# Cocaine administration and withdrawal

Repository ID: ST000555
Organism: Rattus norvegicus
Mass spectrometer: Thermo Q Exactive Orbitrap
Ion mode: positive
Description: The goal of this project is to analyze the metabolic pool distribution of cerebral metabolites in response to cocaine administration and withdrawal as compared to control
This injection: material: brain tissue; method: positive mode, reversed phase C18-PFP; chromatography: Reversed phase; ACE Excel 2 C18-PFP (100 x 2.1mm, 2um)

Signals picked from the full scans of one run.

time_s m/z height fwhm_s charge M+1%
122 319.2 3.8e4 3 - -
122 525.1 3.6e4 4 - -
122 336.2 3.4e4 2 - -
122 901.6 3.8e4 2 - -
123 238.2 1.2e5 2 - -
123 382.1 1.0e5 1 - -
123 373.1 4.3e4 4 - -
123 520.1 6.5e4 2 - -
123 576.9 5.0e4 2 - -
123 478.4 4.6e4 2 - -
123 237.2 3.9e4 2 - -
123 732.3 3.7e4 2 - -
123 381.3 3.7e4 2 - -
124 630.7 1.6e5 2 - -
124 357.3 8.2e4 2 - -
124 380.2 7.7e4 2 - -
124 749.3 7.1e4 2 - -
124 378.9 6.9e4 2 - -
124 184.1 4.0e4 3 - -
124 489.0 3.7e4 2 - -
124 467.7 3.7e4 2 - -
124 589.9 4.6e4 3 - -
124 623.4 4.2e4 2 - -
124 178.2 3.8e4 2 - -
124 512.3 1.4e5 2 - -
124 180.1 1.2e5 6 - -
124 257.1 9.3e4 2 - -
124 409.7 6.6e4 2 - -
124 203.1 6.2e4 3 - -
124 428.0 5.9e4 3 - -
124 756.7 3.7e4 3 - -
124 768.7 3.4e4 2 - -
125 578.3 1.5e5 2 1 46
125 364.1 9.6e4 2 1 16
125 452.3 6.9e4 2 - -
125 544.9 5.0e4 3 - -
125 545.9 4.8e4 2 1 34
125 602.6 4.6e4 3 - -
125 201.1 4.5e4 6 - -
125 290.0 4.4e4 2 - -
125 511.1 4.1e4 3 - -
125 666.0 1.1e5 1 - -
125 212.1 1.1e5 2 - -
125 229.0 7.2e4 2 - -
125 232.2 6.1e4 2 - -
125 263.9 5.3e4 2 - -
125 213.0 3.7e4 3 - -
125 545.5 3.6e4 3 - -
126 419.9 1.4e5 2 - -
126 210.1 7.9e4 3 - -
126 629.1 5.6e4 2 - -
126 233.2 4.0e4 2 - -
126 315.2 3.6e4 3 - -
126 598.1 1.0e5 2 1 19
126 551.1 7.7e4 2 1 40
126 293.2 4.0e4 3 - -
126 290.3 3.6e4 2 - -
126 457.6 3.5e4 2 - -
127 329.4 3.9e4 5 - -
127 493.0 3.7e4 5 - -
127 261.1 7.1e4 2 1 29
127 657.3 6.8e4 2 - -
127 591.0 4.2e4 2 1 33
127 713.7 4.0e4 2 - -
128 368.2 7.1e4 2 1 37
128 555.2 6.9e4 2 1 24
128 679.0 4.7e4 3 - -
128 408.2 3.8e4 3 - -
128 238.2 1.3e5 2 - -
128 416.8 1.2e5 2 - -
128 237.2 5.9e4 2 - -
128 475.2 4.8e4 2 1 47
128 645.9 3.7e4 2 - -
128 95.9 8.7e4 5 - -
128 357.5 6.9e4 2 - -
128 471.4 5.2e4 6 - -
128 240.2 5.0e4 2 - -
128 514.8 4.4e4 4 - -
128 633.0 4.1e4 2 - -
128 627.9 4.0e4 3 - -
128 255.1 4.0e4 2 - -
128 528.3 3.9e4 2 - -
128 409.3 3.5e4 3 - -
128 484.8 3.4e4 4 - -
129 642.7 5.2e4 2 1 56
129 550.4 4.9e4 3 - -
129 95.5 4.3e4 6 - -
129 295.2 4.2e4 2 - -
129 728.1 3.4e4 2 1 75
129 553.1 3.3e4 3 1 52
129 493.8 3.3e4 3 - -
129 380.3 4.6e4 3 - -
129 393.3 4.5e4 2 1 34
129 374.6 4.5e4 3 - -
129 519.8 4.0e4 4 - -
129 627.3 3.9e4 5 - -
129 523.4 3.5e4 2 - -
129 161.2 3.4e4 20 - -
130 520.1 8.0e4 3 - -
130 417.4 7.7e4 2 - -
130 280.0 5.0e4 4 - -
130 634.6 4.9e4 2 1 31
130 570.4 4.2e4 4 - -
130 706.5 3.6e4 2 - -
130 779.2 3.5e4 2 - -
130 578.9 3.3e4 1 - -
130 423.4 8.0e4 2 1 34
130 316.2 1.5e5 2 1 22
130 264.0 4.1e4 2 - -
131 259.0 6.6e4 3 - -
131 445.3 6.0e4 3 - -
131 202.1 3.9e4 5 - -
131 239.2 3.8e4 16 - -
131 445.6 5.8e4 3 - -
131 501.1 4.6e4 2 - -
131 499.1 4.3e4 2 - -
131 375.4 3.9e4 2 - -
131 586.6 3.6e4 2 - -
131 289.0 3.4e4 4 - -
131 229.2 3.3e4 2 - -
132 416.1 3.7e4 2 - -
132 588.2 5.6e4 2 - -
132 441.5 4.8e4 2 - -
132 280.3 4.4e4 2 - -
132 652.0 3.3e4 2 - -
132 256.1 1.2e5 5 - -
132 253.2 1.0e5 2 - -
132 194.9 4.7e4 4 - -
133 300.4 8.3e4 1 - -
133 404.2 1.6e5 2 - -
133 213.0 1.2e5 2 1 17
133 192.2 1.1e5 2 - -
133 193.2 7.6e4 2 - -
133 403.0 5.8e4 2 - -
133 390.9 4.5e4 2 - -
133 599.4 4.2e4 3 1 24
133 435.9 3.7e4 2 - -
133 326.9 3.5e4 2 - -
133 346.1 3.3e4 5 - -
134 194.2 8.4e4 2 - -
134 662.1 3.7e4 2 - -
134 413.2 1.4e5 2 - -
134 399.2 1.1e5 2 - -
134 96.0 9.4e4 2 - -
134 412.2 5.8e4 2 - -
134 397.9 5.8e4 2 - -
134 820.1 5.6e4 2 - -
134 491.0 5.5e4 3 1 31
134 825.0 4.6e4 2 - -
134 824.1 3.9e4 2 - -
134 735.7 3.8e4 3 - -
134 348.9 9.9e4 2 1 39
134 281.2 7.7e4 2 - -
134 336.0 5.0e4 3 - -
135 807.6 4.0e4 2 - -
135 473.5 3.9e4 3 - -
135 264.9 3.4e4 3 - -
135 223.2 1.5e5 3 - -
135 870.1 4.7e4 3 1 65
135 335.2 3.6e4 3 - -
135 525.5 3.5e4 5 - -
136 470.8 5.2e4 1 - -
136 298.2 4.4e4 2 - -
136 788.3 4.0e4 2 1 43
136 394.8 3.6e4 3 - -
136 526.0 5.0e4 2 - -
136 164.1 4.5e4 2 - -
136 488.5 4.1e4 2 - -
136 456.5 9.5e4 2 - -
136 259.3 6.7e4 2 - -
136 457.5 6.0e4 2 - -
136 359.4 5.4e4 4 1 36
136 342.6 4.5e4 2 - -
136 469.4 3.9e4 4 - -
137 579.8 5.4e4 2 1 52
137 435.2 4.8e4 2 - -
137 541.1 3.9e4 2 1 43
137 478.9 3.6e4 2 - -
138 495.0 1.4e5 3 - -
138 646.6 9.2e4 3 - -
138 295.1 6.9e4 2 - -
138 91.2 3.9e4 50 - -
138 441.9 3.3e4 2 - -
138 482.6 4.2e4 3 - -
138 225.1 3.6e4 4 - -
138 552.0 7.0e4 3 - -
138 552.6 6.0e4 2 - -
138 611.8 4.2e4 2 - -
138 337.3 3.5e4 2 - -
139 316.3 1.6e5 2 1 24
139 442.5 1.1e5 2 - -
139 663.0 8.2e4 2 1 36
139 569.4 3.4e4 3 - -
139 324.3 4.5e4 2 1 28
139 764.7 4.1e4 3 - -
140 367.9 1.2e5 2 - -
140 481.7 5.9e4 2 - -
140 402.1 4.7e4 2 - -
140 764.3 3.6e4 2 - -
140 518.9 4.1e4 2 - -
140 448.2 3.8e4 2 - -
140 361.9 3.5e4 2 - -
140 221.3 1.4e5 7 - -
140 556.5 3.8e4 3 - -
140 565.5 3.4e4 2 - -
141 300.4 9.0e4 2 - -
141 222.3 5.9e4 6 - -
141 364.2 3.3e4 3 - -
142 253.3 1.6e5 4 - -
142 281.3 6.0e4 2 - -
142 476.6 1.3e5 2 - -
142 761.2 1.2e5 2 1 22
142 206.1 6.3e4 2 - -
142 249.2 6.3e4 20 - -
142 460.1 5.5e4 3 1 48
142 357.9 4.8e4 3 - -
142 714.1 4.6e4 2 1 47
142 507.1 7.3e4 2 - -
142 226.0 5.4e4 2 - -
142 477.3 3.8e4 4 - -
143 574.1 1.2e5 2 1 40
143 306.2 8.4e4 2 - -
143 445.1 8.4e4 2 - -
143 274.0 7.3e4 2 1 30
143 431.1 6.9e4 2 - -
143 592.8 1.1e5 3 1 25
143 444.4 7.1e4 2 - -
143 176.1 5.0e4 2 - -
143 686.4 4.5e4 6 - -
143 578.0 4.1e4 3 - -
143 567.6 3.7e4 3 - -
143 860.5 3.6e4 2 1 65
144 295.2 8.5e4 2 - -
144 515.1 5.6e4 3 - -
144 469.2 4.4e4 2 1 19
144 771.3 4.3e4 2 - -
144 137.2 4.1e4 4 - -
144 526.6 3.7e4 2 - -
144 172.1 3.6e4 3 - -
144 397.8 7.5e4 3 - -
144 162.0 5.7e4 19 - -
144 213.9 3.8e4 2 - -
144 426.3 3.5e4 2 - -
144 595.9 3.4e4 3 - -
144 199.1 9.2e4 11 - -
144 610.3 4.4e4 2 - -
144 843.7 3.8e4 2 - -
144 675.6 3.4e4 3 - -
145 440.8 7.5e4 2 - -
145 144.3 5.2e4 4 - -
145 216.1 6.7e4 10 - -
145 292.3 5.1e4 2 - -
145 542.7 4.4e4 3 - -
145 147.1 3.9e4 6 - -
146 976.7 6.2e4 3 - -
146 698.0 5.2e4 3 - -
146 814.2 7.6e4 3 - -
146 611.0 5.7e4 3 - -
146 703.9 3.6e4 3 - -
146 200.1 3.4e4 19 - -
146 344.8 9.8e4 2 1 19
146 319.3 4.0e4 3 - -
146 370.7 3.7e4 4 - -
146 463.3 3.5e4 4 - -
146 523.2 3.5e4 3 - -
147 526.9 8.5e4 3 1 34
147 395.5 8.3e4 3 - -
147 467.6 3.4e4 3 - -
147 616.8 1.1e5 3 1 19
147 622.9 5.7e4 2 1 44
147 462.6 3.8e4 4 - -
147 345.4 3.5e4 3 - -
148 413.0 1.0e5 2 1 30
148 262.2 8.3e4 2 - -
148 697.6 7.2e4 2 - -
148 694.1 3.5e4 5 - -
148 117.2 3.5e4 12 - -
148 529.2 3.4e4 5 - -
148 375.2 1.2e5 2 1 26
148 206.2 1.0e5 2 - -
148 237.1 8.7e4 2 1 16
148 976.1 5.6e4 3 - -
148 510.0 4.9e4 2 - -
148 241.2 4.9e4 7 - -
148 749.6 4.2e4 2 1 69
148 283.2 4.2e4 2 1 26
148 519.1 3.8e4 2 - -
149 224.1 1.2e5 2 - -
149 813.6 8.1e4 4 - -
149 207.2 7.8e4 4 - -
149 500.9 6.0e4 2 - -
149 87.2 5.8e4 19 - -
149 776.9 5.3e4 3 - -
149 602.7 4.9e4 2 - -
149 670.5 4.3e4 2 1 46
149 542.8 4.0e4 3 1 36
149 254.1 3.9e4 3 - -
149 843.2 3.5e4 2 - -
149 794.4 1.4e5 3 - -
149 314.1 1.1e5 2 1 31
149 518.4 8.3e4 2 - -
149 813.2 6.0e4 3 - -
149 160.2 4.3e4 3 - -
149 387.1 3.3e4 3 - -
149 261.2 1.5e5 2 - -
149 643.0 1.2e5 2 - -
149 482.4 7.3e4 2 - -
149 545.4 5.5e4 2 - -
149 503.0 5.2e4 3 - -
149 436.5 4.9e4 2 - -
149 489.3 4.4e4 3 - -
149 483.1 3.3e4 5 1 37
150 354.2 7.9e4 2 1 32
150 741.6 4.8e4 3 - -
150 571.9 4.6e4 3 - -
150 371.1 4.0e4 9 - -
150 230.1 3.5e4 2 - -
150 426.1 3.3e4 5 - -
150 495.0 1.2e5 2 - -
150 571.3 6.4e4 3 - -
150 761.4 3.6e4 4 1 72
151 659.3 7.2e4 3 - -
151 218.1 5.9e4 4 - -
151 457.3 4.4e4 6 - -
151 659.6 7.0e4 3 1 60
151 307.2 5.0e4 2 - -
151 983.4 3.7e4 7 1 43
151 95.6 6.9e4 7 - -
151 666.5 6.3e4 6 - -
151 458.1 6.0e4 3 - -
151 660.1 5.7e4 4 - -
151 490.8 3.8e4 2 - -
152 666.2 6.2e4 2 - -
152 500.0 4.8e4 2 - -
152 523.6 3.9e4 5 - -
152 782.5 3.6e4 2 - -
152 487.2 6.9e4 3 1 50
152 402.5 6.9e4 4 - -
152 541.9 4.8e4 3 - -
152 491.2 4.2e4 3 - -
152 524.8 4.0e4 3 - -
153 348.2 5.0e4 3 1 34
153 528.7 3.9e4 3 - -
153 805.6 6.0e4 2 1 44
153 486.2 5.5e4 3 - -
153 179.2 5.2e4 2 - -
153 295.3 4.3e4 2 - -
153 330.1 3.3e4 6 - -
153 830.8 4.3e4 2 - -
154 414.1 1.4e5 3 - -
154 552.5 6.3e4 3 1 48
154 407.1 4.9e4 4 - -
154 621.6 4.1e4 2 - -
154 855.7 3.8e4 4 - -
154 556.6 3.3e4 6 - -
154 361.1 1.1e5 2 1 35
154 300.0 7.9e4 3 - -
154 557.6 6.5e4 3 - -
154 648.4 6.4e4 3 1 42
154 609.3 6.4e4 2 - -
154 637.2 6.2e4 2 1 55
154 192.2 6.1e4 2 - -
154 442.3 5.8e4 3 - -
154 662.5 5.6e4 2 - -
154 736.3 5.5e4 5 - -
154 447.0 5.4e4 3 - -
154 612.3 5.3e4 3 1 62
154 365.3 4.3e4 2 - -
154 433.8 4.2e4 4 - -
154 302.2 4.0e4 1 - -
154 636.4 3.9e4 3 - -
154 439.3 3.8e4 3 - -
154 381.1 3.7e4 2 - -
154 534.0 3.5e4 2 - -
155 151.2 1.5e5 6 - -
155 351.7 1.3e5 3 - -
155 597.7 1.3e5 3 - -
155 167.2 1.2e5 10 - -
155 536.3 1.2e5 4 1 56
155 630.6 8.4e4 2 1 36
155 363.9 8.3e4 2 - -
155 358.0 6.6e4 2 - -
155 448.5 6.2e4 3 - -
155 609.6 5.6e4 4 - -
155 610.3 4.7e4 4 - -
155 258.0 4.4e4 2 - -
155 790.2 4.3e4 2 - -
155 517.1 4.2e4 4 - -
155 286.0 3.6e4 3 - -
155 581.1 3.5e4 3 - -
155 443.2 3.4e4 4 - -
155 375.0 1.5e5 2 1 30
155 597.0 1.4e5 2 - -
155 385.5 1.2e5 2 1 31
155 390.2 1.0e5 3 - -
155 598.8 9.0e4 3 - -
155 565.1 7.7e4 3 - -
155 583.0 7.6e4 3 - -
155 578.1 7.4e4 2 - -
155 599.5 6.8e4 3 - -
